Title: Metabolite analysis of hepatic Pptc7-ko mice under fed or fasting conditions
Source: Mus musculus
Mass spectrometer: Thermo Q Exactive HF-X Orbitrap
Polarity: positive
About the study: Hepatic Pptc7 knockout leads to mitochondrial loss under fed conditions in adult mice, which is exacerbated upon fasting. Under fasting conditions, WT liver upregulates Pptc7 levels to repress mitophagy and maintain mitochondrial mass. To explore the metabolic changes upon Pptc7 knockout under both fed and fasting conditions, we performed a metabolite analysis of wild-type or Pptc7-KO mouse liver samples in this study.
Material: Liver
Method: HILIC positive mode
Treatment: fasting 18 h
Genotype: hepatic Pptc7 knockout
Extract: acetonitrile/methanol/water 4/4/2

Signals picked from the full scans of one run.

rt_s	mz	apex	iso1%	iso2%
483	371.2979	8.7e5	-	-
483	156.9837	5.5e5	-	-
483	200.0072	4.4e5	-	-
483	312.2163	2.5e6	20	-
483	198.0102	1.6e6	-	-
483	444.3697	1.5e6	32	-
483	300.2163	8.4e5	-	-
483	440.3723	7.1e5	26	-
484	436.3048	1.0e6	31	-
484	713.0659	5.2e5	-	-
484	711.0686	4.6e5	-	-
484	715.0629	4.4e5	-	-
485	538.3860	5.2e5	30	-
485	147.0761	2.9e5	-	-
485	430.3520	3.3e5	-	-
485	428.3364	3.3e5	-	-
486	220.1176	3.5e6	12	-
486	784.9504	9.9e5	69	-
486	534.3129	3.8e5	-	-
486	130.1589	3.5e5	-	-
486	400.3415	3.7e6	26	-
486	358.2580	3.5e6	23	-
486	398.3258	2.9e6	28	-
486	358.2064	2.7e6	18	-
486	360.2737	2.6e6	-	-
486	438.3205	2.3e6	31	-
486	396.3101	1.6e6	25	-
486	305.1601	1.6e6	-	-
486	136.0616	1.4e6	-	-
486	782.4736	1.4e6	95	-
486	152.0704	1.3e6	-	-
486	708.5103	1.2e6	46	-
486	118.0863	1.2e6	-	-
486	253.1277	9.9e5	-	-
486	574.3157	8.7e5	-	-
486	543.9871	7.9e5	-	-
486	402.2325	7.5e5	-	-
486	415.2106	6.9e5	-	-
486	270.1543	6.8e5	-	-
486	542.6699	5.3e5	54	-
486	341.1798	5.0e5	-	-
486	557.0102	4.8e5	-	-
486	558.6627	4.2e5	101	-
486	717.4367	4.0e5	-	-
486	562.3261	3.7e5	-	-
486	244.2631	3.0e5	-	-
486	202.1434	2.9e5	-	-
487	510.3547	3.5e6	34	-
487	804.4863	1.9e6	82	-
487	310.1995	1.6e6	-	-
487	389.3085	1.5e6	10	-
487	738.4470	1.4e6	91	-
487	473.2637	1.3e6	40	-
487	806.9633	1.3e6	70	-
487	740.9242	1.2e6	79	-
487	826.4986	1.2e6	79	-
487	274.2734	1.1e6	18	-
487	398.2896	9.8e5	25	-
487	373.3136	8.3e5	-	-
487	400.3054	7.8e5	-	-
487	844.5226	7.8e5	52	-
487	98.0968	7.5e5	-	-
487	229.1431	7.4e5	-	-
487	820.5238	6.9e5	-	-
487	356.2425	6.7e5	-	-
487	230.2475	5.5e5	-	-
487	796.5622	5.1e5	-	-
487	778.5340	4.9e5	-	-
487	484.3631	4.2e5	-	-
487	571.6859	3.9e5	87	-
487	573.3379	3.7e5	70	-
487	545.6385	3.6e5	71	-
487	560.3129	3.4e5	77	-
487	390.3357	3.3e5	-	-
487	302.3048	3.3e5	-	-
487	85.0287	3.2e5	-	-
487	458.3465	3.0e5	-	-
487	97.0763	2.8e5	-	-
487	229.1543	2.8e5	-	-
487	804.5497	2.1e6	65	-
487	828.5503	2.0e6	72	-
487	796.5227	1.6e6	38	-
487	211.0119	9.7e5	-	-
487	402.3207	9.3e5	-	-
487	558.2943	9.3e5	-	-
487	680.4791	8.1e5	47	-
487	169.9855	8.0e5	-	-
487	532.3362	7.9e5	35	-
487	862.5519	7.1e5	-	-
487	828.9766	7.0e5	102	-
487	185.9594	6.9e5	-	-
487	848.5122	5.4e5	100	-
487	850.9900	4.5e5	63	-
487	508.3393	4.3e5	-	-
487	342.3359	4.0e5	-	-
487	379.1357	3.9e5	-	-
487	570.2617	3.5e5	-	-
487	366.3356	3.5e5	-	-
487	535.2350	3.0e5	-	-
488	594.3069	2.2e6	30	-
488	576.2799	1.5e6	24	28
488	578.3302	1.4e6	41	-
488	344.9838	8.9e5	-	-
488	410.2887	8.1e5	25	-
488	332.2423	7.3e5	-	-
488	743.4018	7.2e5	70	-
488	809.4412	7.2e5	80	-
488	191.0399	6.9e5	-	-
488	616.2894	6.3e5	-	-
488	507.3239	6.1e5	-	-
488	120.9662	5.8e5	-	-
488	497.0567	5.5e5	-	-
488	554.3912	5.2e5	-	-
488	624.3224	5.0e5	-	-
488	787.9298	4.2e5	-	-
488	495.6136	3.9e5	-	-
488	621.3026	3.9e5	-	-
488	242.0994	3.7e5	-	-
488	583.2931	3.7e5	-	-
488	398.2408	3.6e5	-	-
488	701.4077	3.5e5	57	-
488	228.0215	3.4e5	-	-
488	135.0027	3.3e5	-	-
488	350.1860	3.2e5	-	-
488	231.0836	3.1e5	-	-
488	453.1662	3.0e5	-	-
488	123.9408	2.8e5	-	-
489	286.2007	2.7e6	16	-
489	600.3255	2.2e6	36	-
489	603.2959	1.4e6	28	-
489	516.3052	1.0e6	35	-
489	202.9689	8.6e5	-	-
489	288.1596	7.8e5	-	-
489	284.9718	7.0e5	-	-
489	79.9902	6.1e5	-	-
489	408.2718	6.0e5	-	-
489	831.4544	5.6e5	74	-
489	478.3295	4.4e5	-	-
489	385.1436	3.1e5	-	-
489	426.9867	2.9e5	-	-
489	482.3234	1.5e6	29	-
489	583.3230	9.0e5	-	-
489	765.4153	8.3e5	62	-
489	125.1073	8.0e5	-	-
489	304.0074	4.7e5	-	-
489	557.3451	4.5e5	73	-
489	408.1912	3.7e5	-	-
489	870.5254	3.4e5	-	-
489	504.3052	3.4e5	-	-
489	586.3616	2.8e5	76	-
490	406.2559	3.3e5	-	-
490	329.0062	3.1e5	-	-
490	217.1543	4.3e5	-	-
491	468.3077	8.4e5	-	-
491	853.4676	3.5e5	87	-
491	292.0526	3.1e5	-	-
492	210.0497	2.5e6	11	-
492	482.3598	1.1e6	23	-
492	172.1329	5.0e5	-	-
492	787.4282	4.4e5	50	-
492	207.1125	3.7e5	-	-
492	286.0356	3.1e5	-	-
492	144.0806	3.1e5	-	-
493	274.2007	8.1e5	-	-
493	103.0545	4.6e5	-	-
493	204.1050	1.9e6	9	5
493	407.1880	1.8e6	-	-
493	132.0841	1.0e6	-	-
493	148.9931	7.2e5	-	-
493	192.1592	3.1e5	-	-
493	875.4798	2.9e5	61	-
494	124.0869	8.1e5	-	-
494	360.2737	2.4e6	19	-
494	358.2580	2.0e6	20	-
494	74.0970	1.4e6	-	-
494	871.0264	3.1e5	-	-
496	156.1381	1.4e6	10	-
497	446.2588	7.4e5	22	-
497	451.2141	1.8e6	22	-
497	526.3131	7.2e5	22	-
497	209.0917	4.6e5	-	-
497	156.9540	3.0e5	-	-
497	100.1124	2.9e5	-	-
497	615.7127	2.9e5	56	-
499	495.2404	1.4e6	24	-
499	490.2849	5.4e5	21	-
499	157.1333	4.6e5	-	-
500	282.1670	1.8e6	13	-
500	240.1086	3.6e5	-	-
501	262.0905	2.8e5	-	-
501	332.2424	3.6e6	17	-
501	685.4345	1.4e6	49	-
501	293.0778	1.3e6	-	-
501	107.9670	1.1e6	-	-
501	305.1603	9.5e5	14	-
501	258.0684	8.0e5	-	-
501	156.1129	7.6e5	10	-
501	539.2667	7.6e5	31	-
501	334.0542	6.8e5	-	-
501	340.0713	5.5e5	-	-
